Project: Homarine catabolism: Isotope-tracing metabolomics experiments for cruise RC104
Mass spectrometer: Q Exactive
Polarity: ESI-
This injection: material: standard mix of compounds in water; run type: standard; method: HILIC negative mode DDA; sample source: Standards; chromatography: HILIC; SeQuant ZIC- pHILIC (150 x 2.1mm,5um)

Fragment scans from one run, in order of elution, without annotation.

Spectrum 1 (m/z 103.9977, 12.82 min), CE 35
- large, > 25 %: 60.0078
- small, ≤ 25 %: 50.5381 / 64.6075 / 64.6457 / 70.2285 / 71.5424 / 73.4249 / 75.0332 / 76.7733

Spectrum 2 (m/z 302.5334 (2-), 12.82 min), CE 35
- large, > 25 %: 78.9579 / 111.0189 / 158.9247 / 282.0385 / 563.0683
- small, ≤ 25 %: 96.9684 / 176.9352 / 215.9211 / 250.9635 / 262.0121 / 272.9580 / 276.9429 / 300.0492 / 341.9794 / 362.0053 / 380.0154 / 494.0483

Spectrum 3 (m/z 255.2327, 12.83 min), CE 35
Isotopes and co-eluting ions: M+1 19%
- large, > 25 %: 255.2327
- small, ≤ 25 %: 74.9925 / 78.9579 / 148.9607 / 172.9758 / 188.9538 / 214.9330 / 215.9435 / 228.9327 / 228.9441 / 229.9320 / 232.9442 / 241.9112 / 241.9235 / 242.9222

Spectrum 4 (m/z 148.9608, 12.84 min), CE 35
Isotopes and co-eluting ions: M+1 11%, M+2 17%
- large, > 25 %: 74.9926 / 148.9609
- small, ≤ 25 %: 75.9933

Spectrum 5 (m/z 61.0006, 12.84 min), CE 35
- large, > 25 %: 60.9919

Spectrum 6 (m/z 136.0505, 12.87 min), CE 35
- large, > 25 %: 61.9871 / 65.0133 / 67.0290 / 70.9847 / 76.8877 / 84.0642 / 96.0319 / 109.0395 / 136.0507

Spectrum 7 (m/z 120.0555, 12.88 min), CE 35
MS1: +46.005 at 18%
- large, > 25 %: 120.0556
- small, ≤ 25 %: 61.9871 / 65.0133 / 70.8994 / 73.9082 / 74.0229 / 79.0289 / 79.9562 / 94.9918 / 109.0695

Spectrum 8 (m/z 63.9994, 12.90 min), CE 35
- large, > 25 %: 63.9914 / 63.9995
- small, ≤ 25 %: 62.9961 / 63.0408 / 63.9612

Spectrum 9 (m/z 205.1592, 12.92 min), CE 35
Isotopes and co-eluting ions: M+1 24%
- large, > 25 %: 205.1594
- small, ≤ 25 %: 74.9926 / 76.9903 / 148.9609 / 159.8505 / 180.0149 / 189.1279

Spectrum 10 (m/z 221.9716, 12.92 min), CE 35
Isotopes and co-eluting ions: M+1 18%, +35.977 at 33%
- large, > 25 %: 90.9701 / 195.9921 / 221.9716
- small, ≤ 25 %: 74.9926 / 78.0336 / 99.9704 / 149.9861 / 156.9420 / 177.9815 / 218.8018

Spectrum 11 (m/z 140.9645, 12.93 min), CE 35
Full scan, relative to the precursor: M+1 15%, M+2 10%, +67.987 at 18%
- large, > 25 %: 74.9926
- small, ≤ 25 %: 63.9613

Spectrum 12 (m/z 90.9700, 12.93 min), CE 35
- large, > 25 %: 90.9702
- small, ≤ 25 %: 50.0024 / 64.9992 / 65.0112 / 65.0303 / 74.9895

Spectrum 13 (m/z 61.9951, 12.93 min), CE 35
- large, > 25 %: 61.9872
- small, ≤ 25 %: 61.9952

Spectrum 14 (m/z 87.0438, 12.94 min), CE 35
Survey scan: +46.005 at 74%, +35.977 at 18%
- large, > 25 %: 87.0439
- small, ≤ 25 %: 53.0355 / 56.8937 / 67.8821

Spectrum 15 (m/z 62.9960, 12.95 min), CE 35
- large, > 25 %: 62.9962

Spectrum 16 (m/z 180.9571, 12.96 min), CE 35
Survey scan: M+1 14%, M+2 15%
- large, > 25 %: 74.9925 / 140.9645
- small, ≤ 25 %: 158.9751 / 180.9568

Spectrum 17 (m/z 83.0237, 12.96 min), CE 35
- large, > 25 %: 83.0238
- small, ≤ 25 %: 56.0004

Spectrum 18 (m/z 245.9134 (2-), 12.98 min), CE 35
- large, > 25 %: 74.9925 / 219.9589 / 232.9232
- small, ≤ 25 %: 70.2186 / 75.9935 / 114.9367 / 122.0241 / 159.5992 / 189.9785 / 199.9373 / 201.9483 / 205.9944 / 219.9342 / 220.4352 / 221.5581 / 221.5697 / 233.4239 / 241.9401 / 245.9130 / 254.9298 / 299.4023 / 338.8984

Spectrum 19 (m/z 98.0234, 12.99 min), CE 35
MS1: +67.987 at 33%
- large, > 25 %: 98.0235
- small, ≤ 25 %: 57.0514 / 64.9551 / 65.0147 / 65.0273 / 65.0291 / 65.0489 / 65.0897 / 89.9341 / 91.0595

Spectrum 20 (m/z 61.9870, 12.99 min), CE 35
- large, > 25 %: 61.9871
- small, ≤ 25 %: 61.9951

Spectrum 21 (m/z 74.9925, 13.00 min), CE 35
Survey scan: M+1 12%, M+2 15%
- large, > 25 %: 74.9926
- small, ≤ 25 %: 59.9661

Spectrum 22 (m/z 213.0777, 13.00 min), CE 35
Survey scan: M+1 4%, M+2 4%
- large, > 25 %: 213.0780
- small, ≤ 25 %: 63.9612 / 64.9690 / 65.9684 / 92.0493 / 93.0527 / 136.0428 / 137.0464 / 141.0006 / 142.0042 / 146.0965 / 147.0999 / 148.1122 / 149.1155 / 156.0116 / 157.0153

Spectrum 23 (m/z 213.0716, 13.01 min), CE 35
- large, > 25 %: 63.9613 / 64.9691 / 147.1000 / 149.1156
- small, ≤ 25 %: 65.9685 / 92.0494 / 93.0527 / 136.0429 / 137.0464 / 141.0006 / 142.0043 / 146.0967 / 148.1122 / 156.0117 / 157.0154

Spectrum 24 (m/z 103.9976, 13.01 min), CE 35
- large, > 25 %: 60.0078 / 70.5589 / 73.6368
- small, ≤ 25 %: 70.5294 / 70.5360 / 71.1826 / 84.3142 / 89.8830

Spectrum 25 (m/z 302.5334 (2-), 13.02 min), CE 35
- large, > 25 %: 78.9578 / 96.9684 / 111.0188 / 158.9245 / 217.3718 / 250.9630 / 282.0386 / 563.0690
- small, ≤ 25 %: 87.3697 / 94.9797 / 176.9356 / 205.3524 / 249.9671 / 272.9567 / 276.9084 / 276.9431 / 289.8981 / 300.0496 / 362.0034 / 380.0159 / 494.0476 / 564.0719

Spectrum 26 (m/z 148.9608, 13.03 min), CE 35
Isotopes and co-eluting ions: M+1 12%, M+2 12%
- large, > 25 %: 74.9926 / 148.9609

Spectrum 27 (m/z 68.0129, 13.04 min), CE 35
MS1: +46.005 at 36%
- large, > 25 %: 50.0024 / 68.0129
- small, ≤ 25 %: 65.9973

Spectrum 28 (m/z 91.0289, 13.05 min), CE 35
- large, > 25 %: 74.9895 / 91.0289
- small, ≤ 25 %: 50.0024 / 65.0132 / 75.9608 / 84.0791

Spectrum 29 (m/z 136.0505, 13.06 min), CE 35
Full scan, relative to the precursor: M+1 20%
- large, > 25 %: 65.0133 / 67.0289 / 81.0447 / 96.0315 / 136.0508
- small, ≤ 25 %: 52.0098 / 63.9613 / 104.1353

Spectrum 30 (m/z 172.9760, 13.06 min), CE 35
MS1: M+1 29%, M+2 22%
- large, > 25 %: 74.9926 / 90.9701 / 132.9833 / 172.9761
- small, ≤ 25 %: 132.0556 / 133.9840 / 154.9466 / 154.9588

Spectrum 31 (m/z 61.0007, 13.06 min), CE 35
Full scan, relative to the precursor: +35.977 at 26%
- large, > 25 %: 60.9919

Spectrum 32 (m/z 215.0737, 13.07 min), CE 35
- large, > 25 %: 148.9609 / 215.0736
- small, ≤ 25 %: 65.9570 / 66.9648 / 74.9926 / 92.0492 / 93.0527 / 132.9831 / 138.0386 / 139.0417 / 142.9964 / 143.9998 / 144.0081 / 147.0999 / 149.1155 / 158.0074 / 159.0108 / 174.9403 / 188.9536 / 192.9511

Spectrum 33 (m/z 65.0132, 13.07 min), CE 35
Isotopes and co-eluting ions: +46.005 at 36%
- large, > 25 %: 65.0133
- small, ≤ 25 %: 63.9611 / 64.0055 / 64.9690

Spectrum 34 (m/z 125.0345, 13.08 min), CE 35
- large, > 25 %: 57.7518 / 58.0285 / 63.1856 / 64.6291 / 67.0289 / 67.2426 / 70.2137 / 73.3961 / 75.6830 / 96.2411 / 120.1641 / 125.0343

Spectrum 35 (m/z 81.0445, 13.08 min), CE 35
- large, > 25 %: 81.0446
- small, ≤ 25 %: 64.0181 / 65.0133 / 66.9311 / 78.9579

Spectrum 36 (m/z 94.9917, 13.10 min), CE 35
- large, > 25 %: 76.9688
- small, ≤ 25 %: 94.9918

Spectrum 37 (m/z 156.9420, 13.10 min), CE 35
- large, > 25 %: 90.9701
- small, ≤ 25 %: 74.9926 / 93.0527 / 130.0400 / 133.9841 / 156.9424

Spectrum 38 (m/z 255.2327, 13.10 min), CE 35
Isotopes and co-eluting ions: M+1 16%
- large, > 25 %: 255.2328
- small, ≤ 25 %: 74.9926 / 76.9900 / 132.9836 / 148.9609 / 172.9760 / 174.9407 / 188.9536 / 202.9537 / 207.9487 / 214.9332 / 215.9432 / 228.9332 / 228.9440 / 241.9115 / 241.9230 / 242.9225 / 250.9394

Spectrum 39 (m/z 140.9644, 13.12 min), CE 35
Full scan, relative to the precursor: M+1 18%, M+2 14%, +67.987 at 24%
- large, > 25 %: 74.9926
- small, ≤ 25 %: 63.9612

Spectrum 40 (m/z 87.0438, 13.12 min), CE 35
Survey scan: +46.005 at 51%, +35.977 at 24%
- large, > 25 %: 87.0439
- small, ≤ 25 %: 76.9086 / 84.1187

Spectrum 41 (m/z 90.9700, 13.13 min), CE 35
- large, > 25 %: 90.9701
- small, ≤ 25 %: 50.0024 / 59.9661 / 74.9896 / 76.9524

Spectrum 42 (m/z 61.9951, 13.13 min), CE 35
- large, > 25 %: 61.9872
- small, ≤ 25 %: 61.9951

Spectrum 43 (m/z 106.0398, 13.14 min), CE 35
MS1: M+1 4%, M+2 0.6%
- large, > 25 %: 106.0399
- small, ≤ 25 %: 59.9953 / 64.0180 / 65.0133 / 103.9191

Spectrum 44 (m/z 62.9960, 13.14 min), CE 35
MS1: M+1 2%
- large, > 25 %: 62.9961
- small, ≤ 25 %: 60.9919

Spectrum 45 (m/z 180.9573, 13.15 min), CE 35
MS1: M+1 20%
- large, > 25 %: 74.9926 / 140.9646
- small, ≤ 25 %: 158.9753 / 180.9575

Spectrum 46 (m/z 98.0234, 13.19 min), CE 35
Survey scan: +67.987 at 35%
- large, > 25 %: 98.0236
- small, ≤ 25 %: 51.9991 / 58.9418 / 70.0286 / 70.0879 / 89.9089

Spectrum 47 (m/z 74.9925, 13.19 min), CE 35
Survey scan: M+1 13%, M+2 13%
- large, > 25 %: 74.9926
- small, ≤ 25 %: 59.9661

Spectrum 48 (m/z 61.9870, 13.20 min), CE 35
- large, > 25 %: 61.9872
- small, ≤ 25 %: 61.9951

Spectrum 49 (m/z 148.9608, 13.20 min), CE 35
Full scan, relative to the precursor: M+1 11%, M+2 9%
- large, > 25 %: 74.9926 / 148.9610

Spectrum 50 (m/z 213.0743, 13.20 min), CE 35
- large, > 25 %: 213.0781
- small, ≤ 25 %: 63.9613 / 64.9691 / 65.9684 / 66.9649 / 92.0494 / 93.0527 / 136.0428 / 137.0463 / 141.0006 / 142.0042 / 146.0967 / 147.1000 / 148.1123 / 149.1156 / 156.0116 / 157.0150

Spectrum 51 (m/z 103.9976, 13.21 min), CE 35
- large, > 25 %: 60.0079
- small, ≤ 25 %: 62.9321 / 76.8889 / 78.8825

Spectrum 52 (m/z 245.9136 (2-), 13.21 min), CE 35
- large, > 25 %: 74.9926 / 219.9340 / 219.9587 / 232.9235
- small, ≤ 25 %: 75.9935 / 76.9902 / 114.9368 / 201.9487 / 219.1069 / 219.9469 / 220.4344 / 228.9502 / 233.4241 / 241.4421 / 241.9398 / 242.4410 / 245.9138 / 254.9300 / 255.4300 / 258.9117 / 267.9214 / 338.8954

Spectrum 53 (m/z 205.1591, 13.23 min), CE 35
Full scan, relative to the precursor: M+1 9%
- large, > 25 %: 205.1593
- small, ≤ 25 %: 74.9925 / 76.9901 / 120.9440 / 121.9447 / 122.9744 / 148.9612 / 180.0143

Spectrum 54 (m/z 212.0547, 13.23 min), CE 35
- large, > 25 %: 63.9612 / 64.9691 / 92.0494 / 141.0006 / 146.0966 / 148.1123
- small, ≤ 25 %: 136.0428 / 156.0116

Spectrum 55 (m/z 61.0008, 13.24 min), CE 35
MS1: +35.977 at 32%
- large, > 25 %: 60.9919

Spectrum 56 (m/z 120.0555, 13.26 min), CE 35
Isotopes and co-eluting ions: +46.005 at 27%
- large, > 25 %: 120.0556
- small, ≤ 25 %: 61.9872 / 65.0133 / 74.9423 / 79.0289 / 79.9561 / 93.0080 / 94.9918

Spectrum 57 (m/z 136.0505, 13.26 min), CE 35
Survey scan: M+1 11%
- large, > 25 %: 63.9612 / 65.0131 / 65.9973 / 95.0239 / 96.0317 / 106.0399 / 109.0394 / 110.0990 / 118.0400 / 132.8737 / 136.0508
- small, ≤ 25 %: 133.9844

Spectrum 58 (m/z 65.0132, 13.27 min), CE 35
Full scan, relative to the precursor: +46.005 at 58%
- large, > 25 %: 65.0133
- small, ≤ 25 %: 64.0055 / 64.9691

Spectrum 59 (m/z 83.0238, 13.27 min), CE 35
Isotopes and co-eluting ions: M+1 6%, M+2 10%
- large, > 25 %: 83.0239
- small, ≤ 25 %: 64.9063 / 65.0133 / 75.9885

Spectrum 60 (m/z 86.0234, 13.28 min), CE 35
- large, > 25 %: 86.0235
- small, ≤ 25 %: 50.6202 / 52.5112 / 57.1443 / 60.2766 / 63.3158 / 70.4496 / 80.6189 / 83.1936

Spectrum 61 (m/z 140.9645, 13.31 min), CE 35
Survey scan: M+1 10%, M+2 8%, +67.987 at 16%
- large, > 25 %: 74.9926
- small, ≤ 25 %: 63.9613

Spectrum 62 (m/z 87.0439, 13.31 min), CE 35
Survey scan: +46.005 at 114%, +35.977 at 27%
- large, > 25 %: 87.0439
- small, ≤ 25 %: 51.8126 / 56.0877 / 67.6171

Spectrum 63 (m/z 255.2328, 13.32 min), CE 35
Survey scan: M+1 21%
- large, > 25 %: 255.2328
- small, ≤ 25 %: 74.9925 / 76.9902 / 78.9577 / 148.9610 / 172.9762 / 174.9405 / 188.9540 / 214.9331 / 215.9433 / 219.9397 / 228.9215 / 228.9328 / 228.9440 / 241.9105 / 241.9228 / 242.9224
